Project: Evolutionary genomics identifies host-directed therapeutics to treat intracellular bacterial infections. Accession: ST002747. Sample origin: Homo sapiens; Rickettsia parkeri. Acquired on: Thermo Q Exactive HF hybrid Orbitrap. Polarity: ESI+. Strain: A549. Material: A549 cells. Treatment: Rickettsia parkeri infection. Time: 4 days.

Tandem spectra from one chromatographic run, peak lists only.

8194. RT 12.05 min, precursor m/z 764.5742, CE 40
tall [above 40% of base peak]: m/z 102.128
short [below 10%]: m/z 60.082

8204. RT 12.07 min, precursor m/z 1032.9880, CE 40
tall [above 40% of base peak]: m/z 88.113

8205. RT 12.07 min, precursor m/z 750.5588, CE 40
tall [above 40% of base peak]: m/z 88.113

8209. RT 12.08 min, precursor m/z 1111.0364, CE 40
tall [above 40% of base peak]: m/z 88.113
short [below 10%]: m/z 102.128

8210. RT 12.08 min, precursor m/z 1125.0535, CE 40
tall [above 40% of base peak]: m/z 102.128
short [below 10%]: m/z 85.102

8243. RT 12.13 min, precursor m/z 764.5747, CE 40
tall [above 40% of base peak]: m/z 102.128
short [below 10%]: m/z 60.082

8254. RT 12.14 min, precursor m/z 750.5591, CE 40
tall [above 40% of base peak]: m/z 88.113

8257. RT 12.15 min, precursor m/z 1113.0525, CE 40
tall [above 40% of base peak]: m/z 88.113
short [below 10%]: m/z 102.128

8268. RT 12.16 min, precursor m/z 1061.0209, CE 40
tall [above 40% of base peak]: m/z 88.113
short [below 10%]: m/z 102.128

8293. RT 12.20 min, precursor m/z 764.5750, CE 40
tall [above 40% of base peak]: m/z 102.128
short [below 10%]: m/z 60.082

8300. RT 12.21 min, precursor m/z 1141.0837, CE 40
tall [above 40% of base peak]: m/z 88.113
short [below 10%]: m/z 102.128

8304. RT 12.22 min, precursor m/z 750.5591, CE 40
tall [above 40% of base peak]: m/z 88.113

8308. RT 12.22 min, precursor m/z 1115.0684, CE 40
tall [above 40% of base peak]: m/z 88.113
short [below 10%]: m/z 102.128

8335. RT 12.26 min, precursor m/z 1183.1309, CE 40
tall [above 40% of base peak]: m/z 102.128
short [below 10%]: m/z 85.102

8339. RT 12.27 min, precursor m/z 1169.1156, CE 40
tall [above 40% of base peak]: m/z 88.113
short [below 10%]: m/z 102.129

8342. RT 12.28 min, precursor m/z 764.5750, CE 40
tall [above 40% of base peak]: m/z 102.128
short [below 10%]: m/z 60.082

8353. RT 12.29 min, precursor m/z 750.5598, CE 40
tall [above 40% of base peak]: m/z 88.113

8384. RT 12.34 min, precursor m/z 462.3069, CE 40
tall [above 40% of base peak]: m/z 88.113
short [below 10%]: m/z 102.128; 252.125; 301.798

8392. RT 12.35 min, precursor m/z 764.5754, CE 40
tall [above 40% of base peak]: m/z 102.128
short [below 10%]: m/z 60.082

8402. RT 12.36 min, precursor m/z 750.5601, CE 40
tall [above 40% of base peak]: m/z 88.113

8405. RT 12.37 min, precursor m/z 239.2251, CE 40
tall [above 40% of base peak]: m/z 102.128
short [below 10%]: m/z 60.082; 89.060

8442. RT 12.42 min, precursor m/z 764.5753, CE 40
tall [above 40% of base peak]: m/z 102.128
short [below 10%]: m/z 60.082

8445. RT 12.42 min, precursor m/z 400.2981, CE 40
tall [above 40% of base peak]: m/z 88.113
short [below 10%]: m/z 102.129; 138.125; 262.210

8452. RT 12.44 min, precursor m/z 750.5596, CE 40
tall [above 40% of base peak]: m/z 88.113

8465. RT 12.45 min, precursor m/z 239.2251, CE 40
tall [above 40% of base peak]: m/z 102.128
short [below 10%]: m/z 60.082; 89.061

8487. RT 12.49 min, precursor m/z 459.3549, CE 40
tall [above 40% of base peak]: m/z 59.061
short [below 10%]: m/z 88.113; 102.129; 301.780

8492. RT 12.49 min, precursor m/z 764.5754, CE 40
tall [above 40% of base peak]: m/z 102.128
short [below 10%]: m/z 60.082

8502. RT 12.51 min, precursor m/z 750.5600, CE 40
tall [above 40% of base peak]: m/z 88.113

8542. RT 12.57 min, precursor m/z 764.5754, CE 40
tall [above 40% of base peak]: m/z 102.128
short [below 10%]: m/z 60.082

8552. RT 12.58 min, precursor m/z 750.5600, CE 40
tall [above 40% of base peak]: m/z 88.113

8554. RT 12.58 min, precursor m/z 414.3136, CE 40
tall [above 40% of base peak]: m/z 102.128
medium [10-40%]: m/z 88.113
short [below 10%]: m/z 301.790

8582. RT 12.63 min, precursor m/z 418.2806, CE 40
tall [above 40% of base peak]: m/z 88.113
short [below 10%]: m/z 102.128; 301.781; 393.211

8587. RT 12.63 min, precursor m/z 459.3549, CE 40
tall [above 40% of base peak]: m/z 59.061
medium [10-40%]: m/z 301.803
short [below 10%]: m/z 88.113; 102.128; 341.244

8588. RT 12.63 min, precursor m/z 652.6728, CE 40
tall [above 40% of base peak]: m/z 88.113
short [below 10%]: m/z 301.802

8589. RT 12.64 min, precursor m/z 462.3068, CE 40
tall [above 40% of base peak]: m/z 88.113
short [below 10%]: m/z 253.116; 301.797; 399.083

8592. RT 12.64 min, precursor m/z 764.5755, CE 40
tall [above 40% of base peak]: m/z 102.128
short [below 10%]: m/z 60.082

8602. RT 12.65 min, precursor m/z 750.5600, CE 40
tall [above 40% of base peak]: m/z 88.113

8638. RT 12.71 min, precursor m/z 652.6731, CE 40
tall [above 40% of base peak]: m/z 88.113
short [below 10%]: m/z 59.061

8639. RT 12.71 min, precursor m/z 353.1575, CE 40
tall [above 40% of base peak]: m/z 353.158
short [below 10%]: m/z 80.949; 119.838; 154.124; 259.090; 285.956; 301.800; 308.191

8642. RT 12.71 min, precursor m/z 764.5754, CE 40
tall [above 40% of base peak]: m/z 102.128
short [below 10%]: m/z 60.082

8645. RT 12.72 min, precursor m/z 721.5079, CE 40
tall [above 40% of base peak]: m/z 59.061

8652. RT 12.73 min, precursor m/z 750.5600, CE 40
tall [above 40% of base peak]: m/z 88.113

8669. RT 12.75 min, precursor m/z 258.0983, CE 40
tall [above 40% of base peak]: m/z 106.066; 258.096
medium [10-40%]: m/z 93.058; 186.058
short [below 10%]: m/z 62.907; 71.908; 120.086; 168.049; 240.087; 243.764

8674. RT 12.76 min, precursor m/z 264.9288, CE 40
tall [above 40% of base peak]: m/z 128.954
short [below 10%]: m/z 62.983

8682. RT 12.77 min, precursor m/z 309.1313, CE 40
tall [above 40% of base peak]: m/z 309.131
medium [10-40%]: m/z 59.050
short [below 10%]: m/z 53.013; 99.929; 301.781

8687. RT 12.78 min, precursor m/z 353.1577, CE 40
tall [above 40% of base peak]: m/z 353.158
medium [10-40%]: m/z 80.949; 90.978
short [below 10%]: m/z 69.879; 164.921; 301.322; 301.801

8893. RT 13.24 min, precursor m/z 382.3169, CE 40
tall [above 40% of base peak]: m/z 141.999; 168.113; 267.940; 301.778

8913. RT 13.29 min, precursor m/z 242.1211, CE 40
tall [above 40% of base peak]: m/z 106.066; 242.121
short [below 10%]: m/z 93.058; 196.078; 214.089

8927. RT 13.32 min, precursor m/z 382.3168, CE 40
tall [above 40% of base peak]: m/z 212.738; 301.792

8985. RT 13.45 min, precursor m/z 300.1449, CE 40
tall [above 40% of base peak]: m/z 106.066; 300.145
short [below 10%]: m/z 89.061; 93.058; 282.135

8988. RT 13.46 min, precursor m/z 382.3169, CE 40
tall [above 40% of base peak]: m/z 61.965; 81.871; 86.111; 179.050; 217.751; 293.756; 301.806

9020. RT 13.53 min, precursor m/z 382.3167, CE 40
tall [above 40% of base peak]: m/z 100.057; 155.917; 197.989; 208.781; 301.805

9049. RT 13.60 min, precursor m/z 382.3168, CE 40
tall [above 40% of base peak]: m/z 96.087; 103.076; 109.935; 123.138; 195.210; 274.993; 301.790

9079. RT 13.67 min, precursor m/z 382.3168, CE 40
tall [above 40% of base peak]: m/z 85.877; 103.076; 301.782; 301.814

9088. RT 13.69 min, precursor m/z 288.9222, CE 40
tall [above 40% of base peak]: m/z 90.977; 220.935
short [below 10%]: m/z 96.047; 175.989; 196.215; 277.101

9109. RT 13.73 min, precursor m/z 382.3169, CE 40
tall [above 40% of base peak]: m/z 105.095; 239.828; 301.803; 347.900

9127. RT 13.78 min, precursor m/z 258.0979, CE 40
tall [above 40% of base peak]: m/z 258.097
medium [10-40%]: m/z 106.066
short [below 10%]: m/z 84.982; 93.058; 104.880; 186.058; 225.979; 255.756

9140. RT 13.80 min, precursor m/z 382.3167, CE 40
tall [above 40% of base peak]: m/z 103.076; 204.251; 217.178; 301.780; 338.967

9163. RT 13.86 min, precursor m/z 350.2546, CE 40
tall [above 40% of base peak]: m/z 105.074; 133.105; 171.120; 350.254
medium [10-40%]: m/z 71.922; 90.977; 119.077; 135.085; 143.089; 218.156; 301.785

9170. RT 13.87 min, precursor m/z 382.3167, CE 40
tall [above 40% of base peak]: m/z 63.079; 103.076; 231.829; 301.809; 382.319
